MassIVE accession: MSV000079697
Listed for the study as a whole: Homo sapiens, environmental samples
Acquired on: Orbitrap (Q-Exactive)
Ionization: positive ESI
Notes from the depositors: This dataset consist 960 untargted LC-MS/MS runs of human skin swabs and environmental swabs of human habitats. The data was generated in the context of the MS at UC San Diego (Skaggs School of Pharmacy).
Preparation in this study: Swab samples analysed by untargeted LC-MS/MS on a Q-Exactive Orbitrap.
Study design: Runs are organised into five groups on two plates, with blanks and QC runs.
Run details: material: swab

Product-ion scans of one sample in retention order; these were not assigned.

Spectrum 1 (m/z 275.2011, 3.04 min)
ms2 = [(95.0860,62),(99.0444,59),(107.0859,63),(109.1015,71),(119.0858,54),(123.0807,61),(135.0805,81),(147.1167,65),(149.0961,100),(275.2050,68)]

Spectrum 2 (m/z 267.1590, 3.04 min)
ms2 = [(93.0704,30),(99.0445,55),(107.0859,36),(109.0651,30),(123.0807,39),(191.1095,30),(209.1172,33),(245.0468,52),(249.1485,44),(267.1614,100)]

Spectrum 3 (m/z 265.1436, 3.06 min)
ms2 = [(93.0703,27),(95.0497,33),(99.0445,50),(107.0858,30),(109.0651,40),(123.0807,27),(231.1376,28),(249.1120,30),(249.1483,38),(265.1419,100)]

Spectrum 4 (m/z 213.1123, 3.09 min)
ms2 = [(81.0704,35),(95.0860,35),(97.1016,53),(107.0859,49),(109.1016,31),(121.1014,33),(125.0962,100),(153.0910,31),(169.0858,42),(213.1151,56)]

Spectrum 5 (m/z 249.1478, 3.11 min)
ms2 = [(85.0662,20),(93.0705,19),(99.0445,22),(109.0651,25),(133.1014,17),(145.1010,18),(173.0961,17),(189.1273,20),(191.1065,21),(249.1507,100)]

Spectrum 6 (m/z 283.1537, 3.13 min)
ms2 = [(95.0860,45),(99.0444,99),(107.0495,100),(109.0651,45),(163.1116,52),(183.1015,56),(223.1327,55),(247.1327,58),(265.1428,81),(283.1573,69)]

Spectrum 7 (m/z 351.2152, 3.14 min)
ms2 = [(95.0860,4),(99.0445,7),(107.0858,4),(109.0651,6),(123.0805,5),(125.0962,4),(251.1297,4),(293.1720,7),(333.2104,5),(351.2201,100)]

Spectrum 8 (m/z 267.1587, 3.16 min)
ms2 = [(81.0705,25),(99.0445,31),(123.0806,40),(123.1170,25),(151.0753,44),(152.0832,37),(166.0624,29),(183.1016,56),(233.1535,32),(267.1568,100)]

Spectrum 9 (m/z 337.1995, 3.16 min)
ms2 = [(95.0498,5),(95.0860,5),(99.0444,7),(101.0611,5),(107.0859,5),(109.0650,8),(111.0806,5),(123.0805,5),(125.0977,6),(337.1979,100)]

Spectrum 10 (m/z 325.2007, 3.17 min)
ms2 = [(95.0496,45),(99.0445,81),(107.0859,48),(109.0651,61),(123.0807,63),(125.0962,52),(137.0597,89),(163.0754,66),(251.1616,75),(325.2040,100)]

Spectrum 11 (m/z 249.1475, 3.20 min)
ms2 = [(85.0653,25),(93.0703,24),(99.0445,26),(105.0703,18),(107.0859,20),(109.0652,22),(123.0805,19),(133.1012,24),(175.1117,20),(249.1504,100)]

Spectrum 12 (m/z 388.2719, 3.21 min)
ms2 = [(95.0498,51),(95.0860,53),(99.0445,100),(107.0859,70),(109.0652,63),(123.0807,65),(125.0962,66),(143.1066,57),(307.1899,53),(309.2050,57)]

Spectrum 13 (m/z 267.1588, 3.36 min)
ms2 = [(81.0704,45),(93.0704,48),(95.0860,48),(99.0445,63),(107.0859,50),(109.0651,44),(123.0807,52),(209.1205,48),(249.1484,67),(267.1620,100)]

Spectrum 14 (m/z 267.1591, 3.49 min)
ms2 = [(93.0703,55),(95.0859,67),(99.0444,65),(107.0858,74),(109.0651,52),(123.0806,54),(181.1222,50),(209.1169,58),(249.1485,62),(267.1618,100)]

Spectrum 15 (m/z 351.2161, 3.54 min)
ms2 = [(99.0445,11),(109.0650,8),(149.0960,10),(167.1091,8),(183.1016,14),(209.1170,13),(251.1250,11),(293.1743,23),(333.2055,13),(351.2142,100)]

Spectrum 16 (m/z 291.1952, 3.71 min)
ms2 = [(81.0705,77),(95.0860,80),(99.0445,79),(99.0809,100),(107.0859,94),(109.0653,76),(119.0857,77),(123.0806,85),(125.0962,79),(149.0982,85)]

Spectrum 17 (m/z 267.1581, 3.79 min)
ms2 = [(81.0704,20),(93.0704,21),(95.0859,19),(99.0445,19),(107.0857,20),(121.1013,18),(123.0806,18),(209.1171,25),(249.1480,20),(267.1563,100)]

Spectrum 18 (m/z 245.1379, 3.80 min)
ms2 = [(83.0861,24),(97.1016,80),(107.0858,29),(124.0871,54),(125.0962,100),(171.1014,16),(189.1120,85),(226.1801,37),(227.1273,16),(227.1828,15)]

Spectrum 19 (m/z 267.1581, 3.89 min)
ms2 = [(81.0704,16),(85.0662,17),(95.0860,18),(99.0445,23),(107.0859,19),(121.1014,19),(125.0962,15),(209.1172,22),(249.1481,21),(267.1565,100)]

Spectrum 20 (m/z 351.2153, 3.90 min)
ms2 = [(93.0704,14),(95.0861,14),(99.0444,17),(107.0859,15),(109.0652,13),(111.0808,12),(123.0806,14),(125.0961,15),(149.0961,12),(351.2200,100)]

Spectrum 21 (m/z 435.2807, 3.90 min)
ms2 = [(99.0444,5),(121.0649,4),(125.0964,5),(149.0596,5),(153.0912,5),(167.0700,7),(177.0543,5),(209.0807,6),(377.2300,7),(435.2777,100)]

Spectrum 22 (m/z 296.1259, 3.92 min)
ms2 = [(81.0705,74),(93.0703,84),(95.0860,100),(107.0860,83),(109.0663,91),(109.1015,75),(111.0807,80),(123.0807,74),(125.0963,75),(279.2006,71)]

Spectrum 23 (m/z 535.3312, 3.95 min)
ms2 = [(89.0603,5),(125.0964,7),(137.0598,6),(227.1273,5),(309.1668,7),(335.1836,5),(419.2432,6),(477.2849,6),(517.3224,5),(535.3286,100)]

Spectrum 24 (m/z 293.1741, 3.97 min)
ms2 = [(93.0703,60),(95.0860,48),(99.0445,58),(99.0808,72),(105.0703,49),(107.0858,58),(123.0806,53),(147.1168,45),(233.1326,49),(293.1774,100)]

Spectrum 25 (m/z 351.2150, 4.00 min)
ms2 = [(81.0713,8),(93.0713,7),(95.0860,11),(99.0446,10),(107.0859,11),(109.0664,7),(123.0807,9),(125.0963,7),(333.2104,7),(351.2145,100)]

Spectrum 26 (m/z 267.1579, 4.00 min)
ms2 = [(81.0704,35),(95.0859,36),(99.0445,45),(107.0859,39),(123.0805,35),(209.1172,34),(231.1379,35),(245.0693,44),(249.1480,44),(267.1618,100)]

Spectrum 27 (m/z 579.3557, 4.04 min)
ms2 = [(89.0611,6),(99.0455,7),(125.0964,12),(167.0724,7),(363.2163,9),(379.2086,8),(437.2503,7),(463.2696,9),(521.3110,7),(579.3516,100)]

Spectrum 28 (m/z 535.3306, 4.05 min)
ms2 = [(107.0859,5),(125.0963,7),(137.0598,7),(149.0962,5),(335.1809,6),(401.2186,5),(419.2437,5),(477.2844,6),(517.3190,5),(535.3279,100)]

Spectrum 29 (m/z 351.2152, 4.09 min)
ms2 = [(81.0705,6),(95.0859,9),(99.0443,7),(107.0859,9),(109.0650,6),(109.1015,6),(123.0805,7),(125.0962,6),(333.2115,7),(351.2139,100)]

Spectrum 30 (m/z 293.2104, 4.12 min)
ms2 = [(93.0704,78),(95.0496,80),(95.0860,67),(99.0809,70),(107.0859,100),(109.1015,65),(123.0805,86),(127.1118,83),(149.0960,67),(151.1117,99)]

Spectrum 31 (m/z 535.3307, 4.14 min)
ms2 = [(81.0705,7),(89.0603,12),(93.0704,8),(95.0858,7),(123.0807,7),(125.0961,11),(133.0861,7),(335.1859,9),(477.2818,11),(535.3284,100)]

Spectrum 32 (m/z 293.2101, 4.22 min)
ms2 = [(93.0704,72),(95.0496,93),(95.0859,65),(99.0809,63),(107.0859,66),(127.1119,70),(165.1273,71),(177.0572,100),(275.2001,83),(277.1478,90)]

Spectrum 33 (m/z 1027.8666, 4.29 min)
ms2 = [(240.2316,100),(241.2349,16),(343.2948,23),(344.2980,5)]

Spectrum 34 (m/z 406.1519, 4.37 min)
ms2 = [(211.0235,7),(226.0468,15),(241.0704,100),(242.0738,36),(374.0945,10),(375.0970,86),(376.0997,42),(390.1201,19),(391.1235,10),(406.1476,51)]

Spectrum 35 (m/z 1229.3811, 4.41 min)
ms2 = [(395.0736,23),(396.0854,4),(410.0963,10),(425.0659,4),(425.1204,100),(426.1237,20)]

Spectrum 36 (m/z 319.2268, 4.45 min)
ms2 = [(81.0704,35),(95.0869,44),(107.0860,43),(109.1016,43),(123.1171,45),(125.0964,38),(147.1169,34),(255.2110,67),(273.2209,100),(301.2212,39)]

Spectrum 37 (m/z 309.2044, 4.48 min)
ms2 = [(81.0705,79),(93.0703,76),(95.0859,81),(99.0444,100),(99.0809,64),(107.0857,89),(121.1013,66),(123.0806,71),(125.0961,64),(291.1951,95)]

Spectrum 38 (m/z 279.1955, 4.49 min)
ms2 = [(81.0705,63),(93.0702,41),(95.0860,73),(99.0445,100),(105.0703,41),(107.0870,45),(109.0651,53),(109.1015,35),(149.0232,62),(279.1991,74)]

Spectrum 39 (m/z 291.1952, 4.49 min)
ms2 = [(81.0704,83),(93.0713,92),(107.0859,100),(119.0871,85),(121.1014,80),(125.0961,90),(135.0806,94),(151.1117,88),(273.1892,82),(275.2050,89)]

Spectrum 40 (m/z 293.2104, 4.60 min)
ms2 = [(81.0704,50),(93.0704,41),(95.0860,50),(107.0858,67),(109.1015,40),(125.0962,57),(133.1012,44),(149.0960,63),(151.1118,45),(275.2000,100)]

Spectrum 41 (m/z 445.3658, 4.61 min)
ms2 = [(104.0709,12),(125.0962,4),(133.0647,4),(342.2999,100),(343.3033,27)]

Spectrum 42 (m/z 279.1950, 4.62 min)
ms2 = [(81.0705,71),(93.0704,65),(95.0860,85),(105.0701,47),(107.0859,49),(109.0651,54),(109.1014,60),(121.1014,55),(125.0598,100),(149.0233,71)]

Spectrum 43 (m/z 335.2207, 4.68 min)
ms2 = [(81.0706,35),(93.0704,39),(95.0861,44),(107.0858,44),(109.1016,38),(119.0857,33),(123.0808,38),(125.0963,60),(245.0692,49),(335.2255,100)]

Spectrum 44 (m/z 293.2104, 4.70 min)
ms2 = [(81.0704,64),(93.0703,57),(95.0860,61),(99.0809,57),(107.0859,69),(109.1015,54),(125.0962,65),(151.1116,100),(217.0746,53),(275.2049,53)]

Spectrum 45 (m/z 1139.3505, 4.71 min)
ms2 = [(365.0629,21),(366.0661,4),(380.0866,12),(395.1099,100),(396.1135,19)]

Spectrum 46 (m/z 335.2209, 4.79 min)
ms2 = [(81.0704,14),(93.0704,20),(95.0861,22),(107.0859,20),(119.0857,14),(121.1016,15),(123.0805,17),(125.0964,20),(201.1638,20),(335.2189,100)]

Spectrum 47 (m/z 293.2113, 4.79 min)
ms2 = [(81.0705,86),(93.0704,88),(95.0860,93),(99.0809,68),(107.0859,80),(109.1015,80),(133.1030,72),(151.1118,100),(277.2204,87),(293.2151,94)]

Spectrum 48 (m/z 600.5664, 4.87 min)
ms2 = [(95.0860,5),(107.0858,5),(109.1016,5),(125.0962,10),(227.1275,8),(230.2477,13),(268.2361,5),(268.2633,100),(269.2666,21),(371.3265,11)]

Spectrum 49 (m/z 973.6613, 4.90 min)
ms2 = [(268.2633,100),(269.2666,18),(371.3267,12)]

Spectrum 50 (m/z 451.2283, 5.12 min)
ms2 = [(81.0705,3),(93.0703,4),(95.0860,4),(107.0859,4),(109.1014,5),(371.2764,100),(372.2798,27),(435.3266,4)]

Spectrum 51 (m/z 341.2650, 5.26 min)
ms2 = [(105.0338,70),(163.0752,100),(240.2319,22),(341.2659,85)]

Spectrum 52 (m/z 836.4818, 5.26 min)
ms2 = [(341.2657,100),(342.2691,20),(421.2225,15),(422.2258,4)]

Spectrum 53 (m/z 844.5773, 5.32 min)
ms2 = [(89.0611,3),(240.2320,3),(385.2921,100),(386.2954,23),(429.3181,10)]

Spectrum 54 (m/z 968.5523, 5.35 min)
ms2 = [(89.0602,5),(133.0860,4),(385.2920,12),(429.3183,100),(430.3217,23),(473.3444,24),(474.3482,6)]

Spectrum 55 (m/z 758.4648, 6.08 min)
ms2 = [(89.0601,8),(133.0858,4),(633.4540,100),(634.4575,43),(635.4607,6),(677.4799,19),(678.4833,16),(679.4860,5)]

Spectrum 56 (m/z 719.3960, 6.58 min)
ms2 = [(89.0607,3),(115.0762,3),(117.0925,6),(133.0869,3),(226.8990,12),(485.3885,10),(529.4171,9),(599.4484,13),(600.4612,4),(719.3978,100)]

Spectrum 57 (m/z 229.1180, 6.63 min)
ms2 = [(106.0404,17),(110.0717,13),(147.0682,68),(147.0806,20),(148.0885,17),(149.0839,15),(187.0978,40),(188.0940,25),(188.1082,100),(189.1142,18)]

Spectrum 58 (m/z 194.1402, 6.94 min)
ms2 = [(85.0766,55),(97.0764,51),(110.0716,72),(111.0919,71),(112.0874,100),(135.0441,64),(136.0869,93),(153.1132,66),(177.1134,62),(194.1425,83)]

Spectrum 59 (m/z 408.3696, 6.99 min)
ms2 = [(85.0770,8),(85.1023,20),(89.0602,100),(112.0880,6),(133.0876,40),(177.1136,11),(195.1230,48),(257.0481,23),(391.3400,42),(392.3498,6)]

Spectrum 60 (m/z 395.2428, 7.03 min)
ms2 = [(90.9780,15),(158.9659,4),(186.1516,3),(206.1198,8),(303.2348,17),(331.1847,5),(349.2333,38),(350.2415,12),(358.7768,4),(395.2411,100)]

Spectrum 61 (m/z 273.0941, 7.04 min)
ms2 = [(110.0725,4),(146.9986,6),(148.9978,4),(150.1043,11),(165.0104,13),(167.0081,9),(174.0088,14),(176.0094,8),(232.0730,9),(273.0941,100)]

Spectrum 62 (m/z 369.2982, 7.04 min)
ms2 = [(85.0765,26),(112.0881,2),(237.7869,2),(268.2672,7),(279.0261,2),(310.3642,2),(325.2174,2),(369.2976,100)]

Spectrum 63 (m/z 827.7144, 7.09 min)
ms2 = [(83.0868,5),(95.0865,5),(115.0762,5),(117.0924,5),(549.4926,6),(550.5047,5),(571.4711,7),(573.4854,5),(581.2037,5),(827.7094,100)]

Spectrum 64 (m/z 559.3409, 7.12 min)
ms2 = [(127.0226,8),(128.9238,6),(149.0972,4),(183.0855,4),(204.9570,8),(222.9645,76),(254.2855,5),(279.0271,100),(280.0309,13),(335.0889,13)]

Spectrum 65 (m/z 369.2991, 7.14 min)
ms2 = [(85.0774,18),(89.0607,2),(90.9777,2),(111.0025,1),(129.0555,1),(168.8775,1),(268.2679,7),(314.8694,1),(325.2169,6),(369.2975,100)]

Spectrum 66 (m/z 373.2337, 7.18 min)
ms2 = [(80.9494,4),(90.9772,62),(110.0727,5),(306.9311,5),(327.2271,100),(328.2353,25),(343.0874,25),(362.9235,5),(373.2390,25)]

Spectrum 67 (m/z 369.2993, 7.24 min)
ms2 = [(85.0774,17),(89.0607,2),(90.9778,2),(95.0867,1),(104.1213,1),(139.8814,1),(255.8331,1),(268.2680,6),(325.2174,5),(369.2975,100)]

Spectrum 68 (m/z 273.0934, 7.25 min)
ms2 = [(109.0772,5),(146.9996,6),(150.1048,7),(164.9963,3),(165.0108,14),(167.0076,5),(174.0091,13),(176.0095,7),(233.0795,3),(273.0940,100)]

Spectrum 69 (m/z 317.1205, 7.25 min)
ms2 = [(80.9485,18),(82.9458,5),(89.0612,2),(90.9777,7),(113.0612,3),(124.0882,2),(150.0650,2),(253.8678,2),(317.1201,100)]

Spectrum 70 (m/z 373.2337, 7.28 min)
ms2 = [(83.9550,4),(90.9771,72),(327.2271,100),(328.2349,24),(343.0870,8),(351.6726,4),(356.3324,4),(373.2380,27)]

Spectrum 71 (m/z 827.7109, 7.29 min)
ms2 = [(83.0866,3),(85.1024,3),(95.0865,10),(549.4969,6),(550.4991,4),(551.5071,4),(571.4759,10),(572.4823,5),(573.4868,3),(827.7068,100)]

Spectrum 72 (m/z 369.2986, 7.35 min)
ms2 = [(85.0766,16),(89.0609,2),(90.9779,2),(112.0885,1),(147.0684,1),(233.0794,1),(268.2628,8),(323.3207,1),(325.2180,5),(369.2973,100)]

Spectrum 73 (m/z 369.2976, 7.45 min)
ms2 = [(81.0712,5),(85.0765,11),(90.9779,5),(95.0870,5),(109.1027,7),(147.1187,9),(161.1345,6),(268.2678,5),(325.2179,6),(369.2980,100)]

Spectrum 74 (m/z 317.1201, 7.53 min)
ms2 = [(80.9484,23),(82.9461,3),(89.0607,2),(90.9780,10),(112.0879,3),(134.0726,2),(140.9039,2),(150.0649,2),(253.8669,2),(317.1205,100)]

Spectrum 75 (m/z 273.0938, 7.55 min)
ms2 = [(109.0768,3),(110.0726,6),(112.0881,5),(148.0883,3),(149.0838,3),(150.1044,10),(165.0101,8),(174.0110,8),(190.1105,3),(273.0940,100)]

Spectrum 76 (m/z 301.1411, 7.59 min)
ms2 = [(80.9488,8),(83.0615,6),(110.0730,6),(112.0877,7),(124.0882,7),(135.0687,6),(137.0840,6),(149.0833,9),(240.2340,10),(301.1453,100)]

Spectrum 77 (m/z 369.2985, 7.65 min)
ms2 = [(85.0766,14),(86.0807,1),(89.0610,1),(90.9775,2),(101.9604,1),(213.9832,1),(259.9076,1),(268.2671,5),(325.2173,6),(369.2976,100)]

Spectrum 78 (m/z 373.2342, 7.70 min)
ms2 = [(90.9772,68),(269.2697,3),(327.1920,5),(327.2270,100),(328.2297,24),(343.0849,5),(358.1096,4),(373.2389,26)]

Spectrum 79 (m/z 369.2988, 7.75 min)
ms2 = [(80.9485,6),(90.9772,8),(107.9682,4),(124.0879,3),(184.8894,8),(268.2632,57),(270.0596,17),(311.0866,14),(325.2154,3),(369.2975,100)]

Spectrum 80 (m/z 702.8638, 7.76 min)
ms2 = [(90.9771,41),(158.9640,50),(226.9513,100),(227.9550,4),(294.9386,7),(362.9258,19),(430.9141,6)]

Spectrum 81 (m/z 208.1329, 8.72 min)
ms2 = [(84.9603,31),(107.0508,20),(149.0598,100),(149.0702,15),(177.0573,24),(184.9720,27),(185.9308,16),(191.0735,16),(203.9382,62),(208.1364,89)]

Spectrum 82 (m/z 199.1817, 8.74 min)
ms2 = [(100.0771,27),(128.9509,100),(135.9454,29),(140.0468,22),(146.9613,70),(153.9560,25),(155.9748,22),(158.9611,40),(194.9437,19),(199.1808,36)]

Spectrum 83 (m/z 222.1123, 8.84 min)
ms2 = [(113.9639,30),(119.0508,40),(141.9605,31),(155.9746,99),(156.9826,35),(159.9691,36),(177.9561,65),(178.1225,37),(200.9722,98),(222.1159,100)]

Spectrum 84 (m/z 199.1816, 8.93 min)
ms2 = [(100.0760,29),(128.9508,100),(135.9453,38),(140.0469,26),(146.9612,71),(153.9581,34),(155.9748,27),(158.9635,45),(194.9435,30),(199.1803,39)]
